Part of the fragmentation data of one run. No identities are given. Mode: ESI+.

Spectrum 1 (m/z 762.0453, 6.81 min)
184.0731:999 185.0760:288 124.9999:55 186.0772:38 759.1485:38

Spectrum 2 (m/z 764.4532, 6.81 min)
184.0735:999 761.5889:415 185.0763:287 762.5903:232 186.0773:122 579.5331:46 124.9997:40

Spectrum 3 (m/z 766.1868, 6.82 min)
764.5997:999 625.5189:169 184.0734:149 186.0788:58 579.5335:45 580.5391:45 185.0766:39 761.5864:39

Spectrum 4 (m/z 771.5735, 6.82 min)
184.0722:999 760.5839:843 764.5972:729 766.5709:609 625.5182:224 761.5881:170 765.6110:97 185.0753:94 723.4907:60 599.5082:52 765.5806:48 762.5867:43 577.5212:42 186.0778:35

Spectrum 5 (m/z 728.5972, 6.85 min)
710.5915:999 548.5383:470 264.2685:466 728.6036:349 700.5256:299 337.2743:167 530.5309:141 587.5316:122 566.5472:64 364.2637:61 282.2795:56 559.5063:56 700.2352:37 371.1011:33

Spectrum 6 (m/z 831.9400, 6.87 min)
810.5986:999 184.0729:816 649.5161:235 773.5084:221 811.6049:162 524.3690:57 124.9996:42 526.3261:39 627.5287:38 506.3596:35 812.6097:33

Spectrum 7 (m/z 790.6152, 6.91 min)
790.6130:999 184.0725:288 787.6011:209 185.0755:98 186.0768:52 124.9991:11 187.0802:11

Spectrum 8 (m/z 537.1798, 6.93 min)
300.0616:999 299.0611:981 504.1083:678 520.1384:596 416.0364:385 167.0536:184 360.0276:133 344.9797:132 415.0291:127 345.9746:125 149.0444:124 281.0512:110 168.0551:105 223.0617:92

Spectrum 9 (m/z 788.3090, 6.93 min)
184.0731:999 185.0761:376 186.0777:140 786.0802:85 124.9995:38

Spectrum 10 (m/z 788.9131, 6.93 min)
184.0730:999 185.0760:392 186.0775:171 786.0789:75 124.9995:35

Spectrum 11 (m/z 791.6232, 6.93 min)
788.6059:999 184.0729:838 185.0759:295 791.6137:228 186.0777:120 789.6105:37 125.0000:30

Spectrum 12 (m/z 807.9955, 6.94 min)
184.0725:999 788.6052:965 787.6030:856 786.5999:737 791.6150:393 749.5069:105 185.0766:97 625.5163:82 789.6102:38 186.0793:32

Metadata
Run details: run type: pooled QC
Project: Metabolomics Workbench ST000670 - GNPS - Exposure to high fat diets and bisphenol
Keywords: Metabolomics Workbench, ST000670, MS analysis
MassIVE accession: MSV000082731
